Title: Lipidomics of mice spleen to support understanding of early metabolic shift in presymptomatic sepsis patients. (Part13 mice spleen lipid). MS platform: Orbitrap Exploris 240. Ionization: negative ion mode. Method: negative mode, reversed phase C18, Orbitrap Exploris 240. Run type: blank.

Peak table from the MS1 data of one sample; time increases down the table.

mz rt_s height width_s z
651.102 187 3.0e5 3 1
215.868 187 2.5e5 7 -
299.002 187 2.0e5 8 -
661.997 187 1.8e5 3 -
719.967 187 1.8e5 3 -
659.999 187 1.7e5 3 -
217.866 187 1.7e5 7 -
229.920 187 1.7e5 6 -
671.028 187 1.5e5 3 -
502.137 187 1.4e5 8 -
225.897 187 1.4e5 8 -
493.242 187 3.1e5 8 -
631.078 187 2.5e5 3 -
709.095 187 2.3e5 2 -
859.112 187 1.7e5 2 -
680.056 187 1.2e5 3 1
504.134 187 1.2e5 7 -
571.110 187 1.1e5 2 -
512.166 187 1.1e5 7 -
522.136 188 6.7e5 2 -
486.159 188 3.6e5 3 -
541.148 188 2.4e5 2 -
224.027 188 2.4e5 8 -
493.197 188 2.4e5 5 -
480.170 188 2.2e5 3 -
505.172 188 2.2e5 3 -
298.047 188 1.9e5 7 -
543.145 188 1.6e5 2 -
299.044 188 1.2e5 3 -
701.074 188 1.2e5 3 1
655.068 189 7.8e5 3 1
297.047 189 7.2e5 8 -
387.097 189 2.0e5 7 -
505.051 189 2.0e5 7 -
462.116 189 1.5e5 8 -
506.052 189 1.2e5 8 -
474.273 189 5.6e5 6 1
717.105 189 4.8e5 5 1
772.454 189 2.7e5 3 1
248.900 189 2.2e5 6 -
807.576 189 1.8e5 4 -
343.994 189 1.5e5 6 -
762.138 189 1.4e5 6 1
762.425 189 1.2e5 3 -
339.200 190 1.1e6 5 1
502.223 190 9.5e5 5 1
297.153 190 8.8e5 5 1
808.573 190 7.1e5 5 1
265.148 190 6.5e5 5 1
700.168 190 6.0e5 5 1
791.582 190 5.9e5 3 1
632.181 190 5.4e5 6 1
731.066 190 5.1e5 4 1
291.200 190 4.2e5 5 1
293.179 190 4.0e5 5 1
288.936 190 3.7e5 6 -
445.275 190 3.5e5 6 -
309.174 190 3.3e5 5 1
305.215 190 2.6e5 5 -
372.901 190 2.5e5 51 -
523.252 190 2.4e5 6 1
1081.904 190 2.3e5 3 1
739.566 190 2.3e5 5 1
781.556 190 1.8e5 3 1
821.115 190 1.8e5 4 1
337.205 190 1.7e5 5 -
1005.499 190 1.5e5 3 1
571.214 190 1.5e5 6 -
716.142 190 1.4e5 5 1
226.966 190 1.3e5 6 -
706.185 190 1.1e5 5 -
780.521 190 1.1e5 3 -
999.483 190 1.1e5 4 -
638.198 190 1.1e5 5 -
616.203 190 1.1e5 5 -
310.870 190 1.1e5 8 -
239.903 190 1.1e5 14 -
403.306 191 6.8e5 3 1
277.184 191 5.5e5 5 1
768.156 191 3.0e5 5 1
541.257 191 2.5e5 6 1
353.200 191 2.1e5 4 -
625.166 191 1.5e5 4 1
603.227 191 1.5e5 5 1
1470.180 191 1.5e5 3 1
790.586 191 1.5e5 3 -
959.448 191 1.3e5 4 1
316.887 191 1.1e5 6 -
457.226 191 1.2e6 4 1
371.066 191 4.2e5 5 1
457.297 191 3.1e5 6 1
585.137 191 2.3e5 7 1
447.063 191 1.5e5 6 1
836.143 191 1.3e5 5 -
581.049 191 1.1e5 6 1
597.079 192 5.6e5 3 1
570.211 192 4.7e5 7 -
299.026 192 4.5e5 5 1
830.126 192 1.7e5 6 -
669.121 192 1.6e5 5 -
861.458 192 1.4e5 3 1
491.359 192 1.3e5 6 -
248.960 192 1.3e5 6 -
858.463 192 1.1e5 5 -
777.072 192 1.1e5 4 -
492.194 193 8.4e5 4 -
461.116 193 4.1e5 12 -
519.104 193 1.9e5 5 1
522.136 193 1.0e6 3 -
486.159 193 4.4e5 3 1
541.148 193 3.3e5 3 -
709.097 193 2.5e5 3 -
480.170 193 2.4e5 3 -
494.191 193 2.2e5 8 -
505.172 193 2.2e5 3 -
516.147 193 2.1e5 3 -
631.077 193 1.7e5 3 -
225.025 193 1.6e5 3 -
207.976 193 1.3e5 8 -
754.075 194 4.7e5 10 -
210.950 194 4.5e5 5 -
493.242 194 3.4e5 16 1
227.496 194 3.3e5 6 -
785.092 194 3.0e5 3 1
757.075 194 2.7e5 3 -
543.145 194 2.3e5 3 -
227.489 194 1.7e5 6 -
261.892 194 1.3e5 3 -
512.166 194 1.2e5 5 -
567.088 195 6.3e5 5 1
463.095 195 4.1e5 5 -
593.122 195 3.5e5 6 1
1224.274 195 5.4e5 3 1
1223.271 195 3.2e5 3 -
464.095 195 2.4e5 3 -
227.492 195 1.3e5 6 -
729.997 195 1.3e5 6 -
697.048 196 1.2e6 3 -
235.926 196 1.1e6 3 -
1139.222 196 7.0e5 3 -
1200.191 196 6.4e5 3 1
750.043 196 5.3e5 3 -
221.025 196 5.1e5 6 -
225.897 196 4.3e5 6 -
239.949 196 4.1e5 4 -
625.105 196 4.0e5 3 1
687.019 196 4.0e5 3 1
755.077 196 3.7e5 9 -
203.074 196 3.3e5 5 -
699.108 196 3.2e5 4 -
231.932 196 2.6e5 5 -
420.841 196 2.0e5 5 -
365.884 196 1.7e5 9 -
203.087 196 9.2e5 5 -
730.040 196 4.7e5 5 1
609.135 196 3.6e5 4 -
491.090 196 3.6e5 4 -
618.057 196 2.4e5 3 -
201.071 196 2.0e5 5 -
706.011 196 1.6e5 4 -
649.129 197 1.2e6 3 1
683.006 197 9.0e5 4 1
607.137 197 7.3e5 3 -
598.130 197 6.6e5 5 -
658.004 197 5.5e5 4 1
720.010 197 5.0e5 4 1
608.137 197 4.6e5 3 -
599.131 197 4.5e5 4 -
623.109 197 3.6e5 5 1
600.128 197 3.1e5 5 -
625.029 197 3.0e5 5 -
719.091 197 2.9e5 3 -
627.028 197 2.9e5 3 -
701.084 197 2.4e5 3 -
1199.204 197 1.9e5 4 -
606.140 197 1.7e5 4 -
229.874 197 1.6e5 30 -
740.017 198 2.3e5 6 -
848.058 198 1.8e5 6 -
829.134 198 1.5e5 2 -
746.046 198 4.8e5 5 -
745.116 198 2.0e5 3 1
735.019 199 4.1e5 7 -
862.089 199 1.1e5 3 -
736.017 200 6.3e5 4 1
299.002 200 1.9e5 30 -
861.086 200 1.1e5 5 -
956.009 200 2.5e5 4 1
731.066 201 3.0e5 4 1
747.046 201 2.7e5 5 -
935.108 201 1.9e5 5 1
947.978 201 1.5e5 4 1
938.085 201 1.5e5 4 1
821.115 201 1.4e5 5 1
945.981 201 1.3e5 4 1
757.075 201 1.3e5 3 1
221.842 202 3.9e5 10 -
255.822 202 1.3e5 9 -
833.938 202 1.2e5 3 1
795.963 202 5.4e5 3 1
717.104 202 5.0e5 4 1
787.064 202 4.3e5 4 1
671.099 202 4.2e5 4 1
805.992 202 3.8e5 3 1
785.092 202 3.4e5 3 1
689.973 202 1.9e5 5 1
261.892 202 1.5e5 9 -
707.075 202 1.4e5 3 -
833.073 202 1.2e5 3 1
841.969 202 1.2e5 3 1
494.106 202 1.2e5 9 -
709.071 202 1.1e5 3 -
256.955 203 3.9e5 32 -
221.889 203 1.2e5 9 -
209.834 204 1.5e5 9 -
205.840 204 4.4e5 10 -
502.138 204 1.7e5 11 -
207.837 205 4.3e5 11 -
341.049 205 2.6e5 9 -
257.819 205 1.5e5 9 -
512.166 205 1.4e5 9 1
263.889 205 1.2e5 9 -
303.939 205 1.2e5 9 -
504.134 205 1.2e5 9 -
231.917 205 1.2e5 9 -
621.111 206 1.1e6 4 1
630.007 206 7.5e5 3 1
640.036 206 6.6e5 4 1
634.002 206 2.3e5 3 -
619.978 206 1.8e5 3 -
581.140 206 3.8e5 4 1
621.976 206 1.8e5 3 -
535.134 206 1.6e5 3 -
373.045 207 1.2e5 3 -
744.044 208 8.9e5 3 -
769.032 208 5.3e5 5 1
770.107 208 2.6e5 5 -
814.013 208 2.6e5 5 1
771.974 208 2.0e5 5 1
759.003 208 1.1e6 4 1
593.122 208 9.4e5 3 1
203.087 208 8.8e5 4 -
589.070 208 4.8e5 4 -
639.127 208 4.0e5 3 1
771.111 208 4.0e5 4 1
1225.273 208 3.7e5 3 -
641.105 208 3.7e5 5 -
203.074 208 3.6e5 4 -
824.042 208 3.5e5 4 1
701.027 208 3.3e5 4 1
449.043 208 3.2e5 3 -
798.006 208 3.1e5 4 -
683.134 208 2.6e5 4 1
670.115 208 2.6e5 4 -
1274.191 208 2.6e5 3 1
297.047 208 2.5e5 5 -
201.071 208 2.3e5 4 -
596.101 208 2.2e5 3 -
795.088 208 2.1e5 5 1
806.037 208 2.1e5 3 -
696.148 208 2.0e5 4 -
741.153 208 1.7e5 4 -
957.261 208 1.7e5 4 1
718.105 208 1.7e5 7 -
227.494 208 1.6e5 3 -
694.055 208 1.4e5 5 -
271.921 208 1.1e5 24 -
773.971 209 3.6e5 5 1
699.107 209 3.4e5 4 1
590.070 209 3.2e5 3 -
595.099 209 3.0e5 4 -
797.009 209 2.5e5 4 -
796.009 209 2.4e5 3 -
700.020 209 2.1e5 4 -
807.040 209 1.8e5 3 -
597.099 209 1.5e5 3 -
761.078 209 1.4e5 7 -
721.964 209 1.4e5 5 -
763.076 209 1.4e5 5 -
956.259 209 1.3e5 5 -
719.965 210 2.0e5 3 -
762.076 210 1.6e5 5 -
729.994 210 1.4e5 6 -
731.991 210 1.1e5 5 -
804.013 211 1.7e5 3 1
785.092 212 6.9e5 4 1
799.959 212 3.5e5 3 1
770.017 212 3.2e5 3 1
502.138 212 1.7e5 13 -
734.096 212 1.6e5 3 1
204.974 212 1.2e5 25 -
807.991 212 1.1e5 3 -
759.987 213 1.0e6 3 1
741.062 213 1.0e6 3 1
795.963 213 7.1e5 3 1
707.076 213 7.0e5 3 1
717.104 213 2.6e5 3 -
255.822 213 1.5e5 13 -
219.892 213 1.4e5 24 -
911.005 213 1.1e5 5 -
504.135 214 1.2e5 13 -
912.002 214 1.2e5 5 1
910.003 214 1.1e5 5 -
714.055 215 2.1e5 4 1
695.129 215 1.3e5 4 1
706.025 215 1.2e5 4 1
681.078 216 1.1e6 4 1
689.974 216 9.2e5 3 1
700.002 216 7.1e5 4 1
744.050 216 3.5e5 6 1
693.968 216 3.2e5 4 1
734.019 216 2.3e5 12 -
681.942 216 2.3e5 4 1
736.015 216 2.0e5 9 1
710.031 216 2.0e5 4 1
679.945 216 1.7e5 4 1
231.918 216 1.4e5 13 -
653.080 216 1.3e5 3 1
754.076 216 1.1e5 7 1
494.106 216 1.0e5 13 -
217.866 216 2.1e5 15 -
492.109 216 1.2e5 13 -
621.111 218 6.3e5 4 1
630.007 218 5.2e5 4 1
640.036 218 3.8e5 4 1
257.819 218 1.5e5 13 -
634.002 218 1.5e5 4 1
263.889 218 1.1e5 12 -
621.976 218 1.0e5 4 1
209.834 219 1.7e5 13 -
219.845 220 5.8e5 15 -
804.013 220 1.8e5 5 1
221.889 220 1.3e5 13 -
416.074 220 1.2e5 12 1
229.920 221 1.8e5 13 -
303.939 221 1.3e5 13 -
207.837 222 4.8e5 14 -
205.840 222 4.8e5 13 -
215.868 222 3.0e5 13 -
522.083 224 3.1e5 2 -
1462.235 225 8.3e5 7 -
831.094 225 8.0e5 7 1
1426.260 225 7.1e5 6 -
521.081 225 4.6e5 4 -
784.098 225 4.5e5 5 1
879.079 225 3.4e5 7 1
771.146 225 2.5e5 8 -
754.177 225 1.1e6 3 -
746.167 225 9.6e5 5 -
709.169 225 9.4e5 3 1
747.168 225 7.5e5 5 -
299.044 225 7.1e5 4 -
203.074 225 6.7e5 5 -
507.121 225 6.1e5 5 1
763.156 225 6.0e5 4 1
317.072 225 5.9e5 5 -
431.104 225 5.1e5 4 -
841.173 225 4.8e5 6 -
201.071 225 4.0e5 5 -
227.494 225 3.2e5 8 -
844.147 225 2.4e5 7 -
298.047 226 9.7e5 4 -
773.070 226 4.3e5 5 -
433.102 226 4.2e5 4 -
849.123 226 4.2e5 6 1
773.142 226 4.2e5 6 -
227.492 226 3.9e5 5 -
570.846 226 3.9e5 5 -
832.044 226 3.6e5 12 -
868.128 226 3.5e5 5 -
773.184 226 3.3e5 3 -
373.045 226 3.0e5 5 -
732.067 226 2.5e5 3 -
797.165 226 2.5e5 6 -
812.101 227 6.5e5 3 -
445.084 227 5.9e5 5 1
813.102 227 5.8e5 4 -
1463.234 227 5.0e5 6 1
783.096 227 4.9e5 5 -
896.082 227 4.3e5 5 1
867.128 227 3.8e5 7 -
850.006 227 3.1e5 10 -
655.160 227 2.4e5 6 -
357.013 227 9.9e5 5 1
833.041 227 5.5e5 10 1
804.138 227 5.1e5 8 1
775.066 227 2.7e5 6 -
670.121 228 8.9e5 3 1
868.049 228 5.6e5 9 1
748.166 228 3.4e5 6 -
1427.259 228 2.1e5 3 -
443.247 228 2.0e5 3 -
365.884 228 1.7e5 3 -
645.130 229 6.8e5 4 -
647.128 229 5.2e5 6 1
646.130 229 5.1e5 3 -
1347.246 229 3.8e5 3 1
806.044 229 3.2e5 10 -
1346.243 229 2.7e5 3 -
841.071 229 1.9e5 5 -
